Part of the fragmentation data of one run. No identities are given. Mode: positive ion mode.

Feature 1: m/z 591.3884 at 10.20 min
m/z: 591.385, 479.260, 589.413, 367.136, 481.273, 213.076, 589.560, 214.077, 531.369, 425.390, 545.355, 91.050, 310.308, 480.266, 211.064, 545.366, 195.066, 194.046, 533.381, 171.057, 335.215, 241.050, 207.072, 300.187, 133.103, 328.334, 104.102, 132.096
rel_int: 1000, 441, 342, 247, 221, 207, 198, 189, 184, 182, 179, 174, 167, 161, 154, 146, 143, 137, 133, 124, 120, 119, 112, 111, 109, 104, 102, 102

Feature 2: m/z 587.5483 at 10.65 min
m/z: 587.549, 545.360, 585.467, 135.118, 279.223, 347.223, 184.077, 584.615, 91.050, 307.306, 255.173, 356.174, 527.355, 406.755, 205.151, 531.787, 168.095, 519.396, 585.536, 195.009, 263.228, 367.057, 137.126, 171.968, 571.152, 575.135, 529.420, 552.527
rel_int: 1000, 60, 54, 50, 50, 48, 46, 44, 41, 40, 38, 38, 37, 37, 36, 35, 34, 33, 33, 33, 33, 33, 31, 31, 31, 31, 31, 31

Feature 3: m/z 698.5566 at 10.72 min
m/z: 184.073, 695.619, 264.274, 696.644, 282.283, 97.026, 135.118, 251.098, 265.271, 309.220, 120.961, 267.079, 337.306, 151.149, 119.084, 230.734, 293.203, 429.303, 540.384, 466.417, 219.144, 241.186, 324.205, 368.346, 414.247, 443.200, 124.993, 442.292
rel_int: 1000, 191, 160, 160, 148, 142, 142, 142, 138, 132, 128, 128, 124, 122, 120, 120, 118, 116, 116, 114, 112, 112, 112, 112, 112, 112, 107, 107

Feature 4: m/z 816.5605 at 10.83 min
m/z: 816.560, 323.114, 184.071, 264.268, 814.555, 324.114, 293.172, 379.173, 305.104, 759.501, 813.570, 265.276, 760.513, 616.602, 87.095, 282.281, 277.107, 656.620, 266.279, 369.149, 283.115, 635.630, 261.110, 306.103, 638.601, 362.165, 218.923, 634.614
rel_int: 1000, 740, 585, 409, 357, 317, 253, 249, 237, 223, 219, 213, 191, 183, 171, 168, 159, 155, 147, 145, 144, 141, 135, 135, 133, 132, 131, 131

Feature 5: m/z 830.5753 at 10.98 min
m/z: 828.559, 830.572, 645.480, 827.604, 184.073, 185.078, 760.577, 762.514, 231.081, 769.478, 181.216, 256.137, 351.135, 646.481, 335.177, 87.036, 124.085, 217.032, 828.641, 217.217, 215.110, 640.455, 302.178, 629.366, 364.207, 772.564, 403.179, 146.984
rel_int: 1000, 899, 281, 275, 272, 215, 192, 183, 176, 176, 172, 165, 158, 153, 151, 149, 149, 149, 149, 146, 144, 142, 140, 137, 135, 135, 133, 130

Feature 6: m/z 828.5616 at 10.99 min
m/z: 828.560, 184.075, 334.168, 645.481, 760.587, 316.156, 756.572, 335.172, 118.085, 280.265, 264.269, 341.078, 101.066, 253.144, 825.587, 464.302, 770.490, 449.235, 759.589, 409.259, 352.177, 297.099, 124.081, 311.140, 431.222, 770.556, 770.778, 391.201
rel_int: 1000, 209, 191, 146, 135, 128, 103, 98, 88, 88, 87, 87, 83, 82, 82, 79, 77, 76, 76, 75, 74, 73, 72, 72, 72, 72, 72, 70

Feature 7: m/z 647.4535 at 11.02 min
m/z: 647.450, 229.069, 211.059, 535.327, 190.123, 475.310, 193.052, 264.271, 587.439, 536.330, 286.146, 406.224, 165.053, 507.363, 262.255, 490.354, 645.634, 292.013, 559.391, 645.479, 304.154, 149.063, 560.399, 645.550, 114.064, 366.320, 391.252, 120.136
rel_int: 1000, 253, 222, 207, 170, 162, 132, 128, 127, 118, 115, 105, 102, 95, 91, 88, 84, 83, 82, 82, 79, 78, 75, 75, 74, 74, 73, 71

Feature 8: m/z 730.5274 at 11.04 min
m/z: 279.086, 297.098, 730.524, 239.092, 353.164, 280.088, 184.074, 251.093, 233.084, 673.465, 409.220, 728.521, 261.074, 354.164, 185.077, 589.549, 294.133, 298.100, 205.082, 281.100, 727.519, 391.281, 295.142, 312.150, 207.100, 215.067, 561.343, 299.116
rel_int: 1000, 739, 600, 424, 414, 409, 368, 291, 249, 237, 194, 193, 192, 173, 169, 163, 162, 156, 146, 141, 136, 135, 131, 130, 126, 113, 112, 111

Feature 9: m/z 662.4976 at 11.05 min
m/z: 662.501, 550.365, 660.587, 87.044, 554.938, 365.236, 137.136, 447.344, 449.284, 615.564, 278.215, 285.262, 595.499, 226.035, 250.188, 295.242, 591.494, 170.079, 437.734, 448.303, 264.270, 343.250, 656.101, 659.454, 263.258, 660.471, 283.271, 383.341
rel_int: 1000, 251, 184, 155, 141, 136, 134, 134, 134, 134, 130, 124, 124, 122, 122, 120, 117, 115, 115, 115, 111, 111, 111, 111, 109, 109, 107, 107

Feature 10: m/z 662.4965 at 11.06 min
m/z: 662.494, 660.635, 550.378, 311.295, 280.170, 126.064, 133.099, 335.213, 420.321, 149.047, 293.246, 137.098, 194.119, 319.283, 174.144, 203.177, 607.442, 132.121, 141.091, 282.279, 520.579, 197.078, 223.151, 290.970, 464.305, 316.278, 232.191, 131.068
rel_int: 1000, 302, 216, 176, 174, 141, 132, 125, 125, 121, 121, 117, 117, 117, 115, 115, 115, 114, 114, 112, 110, 108, 104, 104, 104, 103, 101, 99

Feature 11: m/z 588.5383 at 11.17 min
m/z: 588.537, 117.088, 163.146, 327.341, 586.584, 586.209, 174.058, 529.427, 314.338, 333.245, 585.641, 239.243, 501.248, 586.551, 95.082, 411.115, 180.073, 575.325, 250.988, 528.508, 546.359, 363.905, 545.381, 239.141, 586.661, 388.359, 570.510, 283.278
rel_int: 1000, 178, 178, 170, 170, 164, 158, 158, 152, 152, 152, 149, 149, 149, 146, 146, 140, 135, 129, 126, 126, 123, 117, 111, 111, 108, 108, 99

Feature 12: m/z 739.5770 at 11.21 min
m/z: 269.102, 308.150, 251.091, 306.135, 270.105, 381.229, 233.079, 309.156, 252.095, 348.147, 164.010, 258.148, 382.230, 695.466, 234.152, 441.238, 205.088, 307.134, 181.051, 324.143, 436.269, 326.157, 570.374, 272.122, 288.137, 302.137, 120.966, 290.139
rel_int: 1000, 730, 686, 210, 169, 138, 137, 124, 97, 79, 74, 73, 68, 68, 60, 59, 57, 57, 57, 56, 55, 54, 50, 49, 49, 48, 47, 46

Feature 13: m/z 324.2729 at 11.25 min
m/z: 324.271, 99.010, 100.021, 112.017, 101.068, 154.076, 225.134, 199.068, 259.825, 158.976, 120.001, 207.098, 128.047, 156.084, 192.870, 235.082, 183.100, 148.931, 99.042, 180.140, 99.982, 150.066, 322.250, 164.043, 308.141, 203.101, 211.097, 237.098
rel_int: 1000, 210, 125, 123, 89, 89, 80, 79, 78, 75, 73, 73, 69, 67, 64, 64, 63, 61, 60, 60, 58, 54, 54, 52, 52, 46, 46, 46

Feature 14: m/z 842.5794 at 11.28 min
m/z: 842.585, 782.582, 309.132, 783.590, 840.587, 346.100, 289.154, 365.191, 364.174, 216.930, 308.215, 171.084, 318.163, 720.472, 366.168, 204.126, 786.593, 656.612, 773.020, 730.455, 300.290, 780.612, 175.122, 298.098, 437.220, 662.652, 348.167, 368.149
rel_int: 1000, 189, 187, 177, 177, 176, 174, 158, 146, 144, 140, 138, 138, 138, 134, 132, 132, 130, 128, 126, 124, 124, 118, 118, 118, 118, 116, 116

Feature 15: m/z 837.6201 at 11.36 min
m/z: 364.176, 346.166, 347.167, 476.299, 365.183, 780.547, 328.151, 296.123, 833.576, 318.165, 774.548, 835.545, 295.116, 300.157, 536.317, 629.480, 835.631, 782.547, 319.191, 242.936, 721.502, 833.528, 834.596, 283.153, 658.530, 211.131, 254.151, 344.097
rel_int: 1000, 953, 298, 237, 212, 194, 158, 154, 144, 136, 136, 121, 118, 117, 117, 114, 108, 101, 98, 96, 95, 94, 87, 86, 86, 83, 83, 83

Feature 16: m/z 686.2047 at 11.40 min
m/z: 239.096, 429.089, 359.028, 361.026, 355.074, 225.044, 225.078, 341.020, 356.072, 360.030, 299.067, 285.008, 342.023, 221.086, 149.044, 343.014, 222.083, 167.056, 281.049, 240.093, 684.202, 282.053, 357.074, 207.029, 430.086, 267.001, 300.062, 402.007
rel_int: 1000, 919, 907, 655, 546, 466, 434, 432, 335, 333, 313, 301, 282, 263, 246, 244, 237, 225, 225, 220, 201, 191, 191, 189, 189, 172, 157, 153

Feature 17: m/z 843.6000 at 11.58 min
m/z: 843.598, 346.164, 666.640, 109.099, 721.478, 780.566, 184.068, 222.220, 342.874, 783.585, 146.982, 124.086, 264.267, 782.560, 781.634, 207.112, 534.385, 233.174, 469.331, 157.118, 417.270, 310.304, 788.493, 782.718, 207.997, 290.096, 657.591, 667.610
rel_int: 1000, 168, 151, 147, 134, 132, 131, 131, 131, 131, 129, 127, 125, 123, 121, 118, 118, 114, 110, 108, 108, 106, 106, 104, 101, 101, 101, 99

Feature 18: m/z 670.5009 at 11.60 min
m/z: 670.502, 558.376, 446.244, 559.380, 629.368, 276.112, 277.124, 367.251, 334.124, 87.970, 383.242, 177.086, 239.090, 137.131, 428.236, 86.098, 165.009, 446.330, 448.243, 581.072, 259.180, 283.246, 667.591, 177.110, 216.921, 109.072, 275.197, 600.524
rel_int: 1000, 379, 279, 172, 113, 83, 78, 76, 74, 73, 73, 72, 72, 71, 71, 70, 69, 69, 69, 69, 68, 68, 68, 64, 64, 63, 63, 63

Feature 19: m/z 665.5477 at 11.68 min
m/z: 276.124, 204.138, 277.126, 294.135, 248.124, 205.145, 202.123, 663.480, 278.132, 174.126, 121.063, 558.379, 662.474, 168.106, 297.096, 142.059, 177.127, 354.295, 69.909, 150.088, 278.162, 58.913, 187.103, 280.158, 295.140, 276.064, 203.125, 103.050
rel_int: 1000, 288, 274, 219, 153, 118, 112, 107, 89, 87, 82, 76, 67, 59, 57, 56, 56, 55, 54, 54, 54, 53, 53, 51, 51, 50, 49, 47

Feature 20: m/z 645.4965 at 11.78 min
m/z: 608.423, 643.496, 177.086, 152.079, 264.273, 397.276, 576.488, 608.530, 91.049, 378.195, 282.279, 576.435, 327.198, 194.140, 282.135, 283.268, 607.098, 642.627, 413.428, 575.440, 503.276, 578.520, 348.327, 609.423, 412.390, 448.254, 579.505, 643.556
rel_int: 1000, 100, 84, 74, 72, 70, 68, 68, 66, 66, 64, 63, 62, 61, 58, 58, 58, 56, 54, 54, 52, 52, 50, 50, 49, 48, 48, 48

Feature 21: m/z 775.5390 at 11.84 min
m/z: 775.537, 184.073, 773.591, 263.091, 183.078, 121.103, 721.457, 635.534, 149.134, 166.084, 95.085, 171.125, 135.116, 325.165, 657.501, 293.220, 353.229, 203.073, 638.636, 193.196, 663.625, 663.448, 178.136, 439.374, 509.335, 578.522, 233.226, 104.102
rel_int: 1000, 686, 221, 160, 149, 147, 147, 145, 143, 143, 140, 130, 129, 127, 116, 114, 114, 112, 112, 108, 108, 105, 103, 103, 103, 103, 101, 99

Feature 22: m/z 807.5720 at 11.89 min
m/z: 184.073, 146.984, 265.255, 104.104, 222.110, 133.087, 807.579, 185.071, 164.007, 533.338, 628.483, 769.444, 339.289, 550.287, 804.485, 506.382, 509.343, 283.120, 749.512, 97.094, 107.080, 138.136, 109.099, 233.095, 279.249, 578.430, 351.254, 803.641
rel_int: 1000, 132, 119, 96, 95, 93, 92, 89, 87, 84, 84, 84, 80, 80, 80, 78, 77, 75, 75, 73, 73, 73, 71, 71, 71, 71, 70, 69

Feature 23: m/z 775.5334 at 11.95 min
m/z: 775.537, 184.071, 101.068, 285.099, 341.157, 267.083, 773.592, 773.567, 661.629, 177.095, 421.321, 385.352, 200.121, 325.107, 597.484, 221.093, 97.078, 599.493, 309.084, 323.141, 492.297, 111.075, 291.188, 736.496, 289.078, 704.425, 262.086, 719.488
rel_int: 1000, 200, 199, 160, 124, 117, 109, 108, 92, 86, 82, 81, 75, 75, 73, 68, 67, 66, 61, 61, 58, 57, 57, 57, 56, 56, 54, 54

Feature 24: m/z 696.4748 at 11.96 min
m/z: 511.259, 623.388, 567.328, 645.368, 624.391, 568.338, 624.489, 512.266, 569.323, 455.200, 694.633, 363.177, 117.072, 631.490, 456.199, 693.525, 623.493, 121.096, 228.145, 133.012, 551.524, 569.453, 693.586, 694.719, 341.308, 394.217, 420.245, 694.543
rel_int: 1000, 910, 693, 544, 458, 255, 239, 205, 189, 177, 171, 165, 155, 153, 151, 147, 130, 126, 126, 125, 122, 122, 120, 118, 116, 116, 114, 110

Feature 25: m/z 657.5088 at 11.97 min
m/z: 657.509, 654.594, 655.486, 340.289, 209.155, 377.279, 133.079, 363.237, 375.249, 345.246, 218.917, 319.225, 264.266, 449.462, 252.909, 619.537, 319.868, 587.316, 143.082, 320.225, 389.991, 405.303, 506.514, 253.267, 366.012, 577.171, 621.008, 111.109
rel_int: 1000, 76, 75, 71, 57, 54, 52, 51, 51, 50, 49, 49, 48, 48, 46, 45, 44, 44, 43, 43, 43, 43, 43, 42, 42, 42, 42, 41

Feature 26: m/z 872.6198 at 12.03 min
m/z: 872.619, 323.114, 379.180, 397.179, 305.103, 870.594, 760.514, 815.568, 118.083, 165.109, 168.157, 352.182, 382.200, 804.625, 509.312, 259.095, 165.162, 186.130, 231.102, 625.550, 501.388, 681.451, 317.173, 621.421, 607.515, 117.091, 323.191, 362.167
rel_int: 1000, 866, 426, 362, 359, 332, 222, 216, 213, 195, 195, 184, 184, 184, 181, 178, 175, 175, 169, 169, 163, 163, 160, 160, 155, 152, 152, 152

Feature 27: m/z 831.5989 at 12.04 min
m/z: 831.597, 828.550, 264.271, 184.075, 285.100, 829.624, 267.092, 583.472, 827.605, 341.301, 645.492, 284.289, 630.499, 793.480, 264.153, 338.135, 283.234, 334.203, 191.107, 316.124, 528.388, 649.512, 646.477, 377.208, 249.132, 297.196, 307.080, 829.733
rel_int: 1000, 244, 224, 201, 199, 190, 186, 183, 170, 165, 163, 158, 156, 156, 154, 147, 145, 145, 143, 143, 143, 143, 136, 134, 129, 129, 129, 127

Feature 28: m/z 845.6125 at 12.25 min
m/z: 845.610, 780.551, 575.500, 843.603, 297.101, 721.475, 101.038, 827.592, 87.040, 780.686, 841.631, 220.039, 175.129, 170.084, 506.369, 377.169, 628.319, 647.493, 97.075, 782.603, 719.472, 262.176, 390.186, 774.975, 175.179, 280.084, 721.574, 242.834
rel_int: 1000, 296, 273, 248, 221, 216, 180, 180, 173, 173, 168, 160, 145, 143, 140, 138, 138, 135, 133, 133, 130, 128, 128, 128, 125, 125, 125, 123

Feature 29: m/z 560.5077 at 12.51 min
m/z: 560.510, 515.338, 120.052, 218.927, 371.166, 333.134, 156.985, 517.451, 404.945, 189.015, 351.347, 216.920, 346.102, 540.557, 254.050, 280.043, 309.103, 558.459, 379.198, 557.595, 445.243, 519.216, 120.006, 538.073, 548.954, 558.173, 385.784, 516.339
rel_int: 1000, 213, 125, 125, 121, 112, 108, 106, 99, 97, 97, 95, 95, 95, 93, 93, 90, 84, 82, 82, 78, 76, 75, 71, 71, 69, 67, 67

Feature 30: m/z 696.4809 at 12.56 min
m/z: 560.508, 561.508, 694.616, 562.508, 692.512, 158.967, 632.565, 140.064, 218.116, 490.550, 562.595, 564.846, 336.972, 635.629, 172.050, 652.590, 693.518, 580.384, 322.134, 186.123, 253.069, 429.680, 437.025, 564.568, 529.511, 694.707, 324.256, 403.234
rel_int: 1000, 344, 107, 87, 81, 65, 57, 50, 50, 50, 50, 50, 48, 47, 45, 45, 45, 43, 42, 42, 42, 41, 41, 40, 39, 39, 37, 37

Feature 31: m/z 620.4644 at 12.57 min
m/z: 560.506, 561.507, 250.258, 553.555, 618.466, 82.943, 192.182, 527.468, 307.264, 149.137, 309.277, 375.132, 283.262, 555.573, 415.039, 561.364, 561.550, 617.490, 462.371, 270.001, 562.522, 213.011, 282.266, 264.270, 618.597, 557.463, 80.943, 339.340
rel_int: 1000, 295, 130, 107, 103, 99, 99, 99, 94, 90, 90, 90, 89, 83, 81, 81, 80, 80, 76, 74, 74, 72, 72, 70, 67, 65, 63, 63

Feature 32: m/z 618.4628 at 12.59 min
m/z: 560.501, 561.511, 615.509, 562.509, 80.947, 303.061, 615.133, 416.214, 283.262, 377.221, 73.022, 288.998, 615.582, 359.083, 616.578, 497.992, 582.466, 380.084, 260.730, 173.139, 577.502, 283.218, 287.264, 357.074, 505.339, 561.595, 222.091, 287.001
rel_int: 1000, 199, 128, 109, 108, 106, 101, 100, 96, 87, 85, 85, 85, 77, 77, 75, 75, 72, 71, 66, 64, 63, 63, 63, 59, 59, 58, 58

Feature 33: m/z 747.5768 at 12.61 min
m/z: 747.576, 636.447, 184.074, 241.070, 604.544, 603.540, 745.568, 169.051, 183.211, 535.045, 636.485, 648.486, 534.503, 562.532, 577.324, 743.571, 210.892, 744.254, 185.072, 603.405, 101.068, 109.096, 524.336, 560.502, 607.166, 631.244, 635.451, 405.415
rel_int: 1000, 203, 174, 167, 166, 132, 132, 124, 114, 104, 102, 102, 95, 95, 95, 94, 90, 90, 87, 87, 85, 85, 85, 84, 84, 84, 84, 80

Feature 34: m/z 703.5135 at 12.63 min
m/z: 703.512, 184.073, 591.398, 479.260, 148.080, 560.505, 639.512, 606.586, 561.505, 592.390, 162.053, 479.907, 381.269, 84.008, 648.277, 378.305, 86.095, 210.075, 335.224, 185.078, 538.119, 188.009, 646.036, 181.048, 322.167, 419.959, 668.068, 265.284
rel_int: 1000, 574, 110, 104, 84, 80, 69, 68, 66, 65, 62, 62, 60, 59, 59, 58, 56, 54, 51, 51, 51, 50, 50, 49, 49, 49, 48, 47

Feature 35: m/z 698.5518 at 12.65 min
m/z: 560.499, 253.070, 561.500, 309.130, 181.048, 235.059, 163.075, 209.076, 207.064, 310.138, 191.070, 184.067, 255.074, 181.085, 182.051, 217.201, 163.093, 237.115, 176.140, 487.529, 162.993, 179.070, 268.264, 591.386, 153.048, 254.069, 695.430, 114.995
rel_int: 1000, 915, 438, 291, 256, 255, 204, 191, 117, 115, 107, 100, 94, 93, 79, 75, 72, 69, 67, 67, 66, 66, 66, 65, 64, 64, 63, 62

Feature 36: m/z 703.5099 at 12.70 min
m/z: 703.510, 591.388, 184.073, 592.386, 254.071, 185.075, 253.068, 479.262, 255.071, 593.394, 481.280, 304.151, 181.050, 322.163, 434.285, 391.277, 281.149, 574.408, 236.064, 642.598, 701.543, 235.062, 578.849, 589.134, 176.061, 416.234, 190.129, 329.147
rel_int: 1000, 130, 99, 37, 29, 25, 24, 24, 20, 19, 19, 17, 17, 16, 14, 14, 13, 12, 12, 12, 12, 11, 11, 11, 11, 11, 10, 10

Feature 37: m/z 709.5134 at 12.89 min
m/z: 607.394, 608.393, 663.451, 495.264, 551.327, 705.524, 664.453, 609.400, 706.518, 496.274, 552.330, 553.351, 707.448, 609.599, 147.114, 439.186, 639.499, 439.222, 543.490, 186.078, 388.949, 326.254, 576.495, 185.074, 200.852, 663.522, 610.405, 318.233
rel_int: 1000, 561, 561, 541, 541, 397, 342, 286, 266, 219, 210, 159, 157, 152, 146, 146, 136, 134, 129, 127, 127, 125, 125, 122, 122, 122, 120, 118

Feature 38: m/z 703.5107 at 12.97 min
m/z: 184.071, 703.513, 495.267, 607.385, 701.409, 83.085, 551.327, 185.077, 663.454, 479.257, 434.271, 286.142, 212.233, 552.326, 183.953, 701.487, 665.527, 183.048, 255.157, 304.154, 564.549, 592.385, 560.791, 350.161, 641.501, 463.287, 287.852, 461.265
rel_int: 1000, 570, 326, 247, 192, 154, 152, 140, 123, 121, 108, 105, 103, 103, 102, 97, 93, 90, 86, 86, 86, 83, 78, 77, 77, 75, 74, 74

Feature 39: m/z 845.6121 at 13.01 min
m/z: 845.617, 179.124, 178.125, 187.114, 181.145, 279.084, 842.622, 206.901, 780.554, 182.099, 117.088, 101.064, 297.097, 644.628, 841.290, 294.942, 183.096, 299.115, 663.465, 186.149, 92.025, 182.131, 184.105, 215.073, 607.465, 843.637, 81.065, 183.123
rel_int: 1000, 374, 326, 240, 190, 165, 155, 153, 151, 145, 141, 134, 134, 126, 126, 124, 122, 120, 120, 118, 114, 114, 112, 112, 112, 112, 109, 109

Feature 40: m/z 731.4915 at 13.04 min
m/z: 687.440, 686.436, 184.072, 688.448, 685.439, 551.329, 689.441, 663.467, 104.104, 564.024, 658.299, 395.310, 692.219, 688.509, 727.988, 661.582, 419.001, 299.226, 327.285, 490.500, 607.372, 674.607, 686.508, 728.462, 686.287, 233.169, 205.100, 685.213
rel_int: 1000, 921, 264, 217, 137, 109, 69, 67, 61, 60, 57, 56, 54, 53, 53, 52, 51, 48, 48, 48, 48, 48, 48, 48, 47, 46, 43, 43

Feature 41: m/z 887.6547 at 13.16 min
m/z: 283.020, 887.659, 885.560, 307.081, 627.536, 885.622, 225.137, 341.303, 285.920, 628.534, 229.137, 149.129, 325.100, 222.117, 803.489, 883.750, 399.206, 97.073, 249.164, 603.538, 829.492, 885.762, 223.176, 226.870, 725.556, 761.603, 284.031, 308.088
rel_int: 1000, 401, 325, 211, 208, 188, 182, 159, 157, 157, 152, 144, 144, 139, 139, 139, 137, 130, 130, 130, 130, 130, 128, 126, 126, 126, 123, 123

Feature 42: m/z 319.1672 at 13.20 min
m/z: 319.167, 213.111, 278.143, 212.103, 305.153, 237.109, 124.103, 238.110, 110.055, 229.275, 164.119, 261.108, 215.118, 121.070, 215.095, 84.052, 302.140, 223.095, 124.085, 173.098, 239.137, 149.066, 196.250, 179.864, 184.887, 261.140, 107.053, 225.113
rel_int: 1000, 161, 130, 99, 96, 91, 87, 87, 86, 78, 77, 77, 74, 73, 70, 69, 69, 68, 67, 66, 66, 65, 65, 63, 63, 63, 62, 62

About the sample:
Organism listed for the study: Homo sapiens
Instrument: maXis
Preparation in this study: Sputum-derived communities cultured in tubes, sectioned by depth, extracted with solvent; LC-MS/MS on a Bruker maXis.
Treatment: tobramycin
Material: sputum culture section
Project: 3D WinCF Tubes
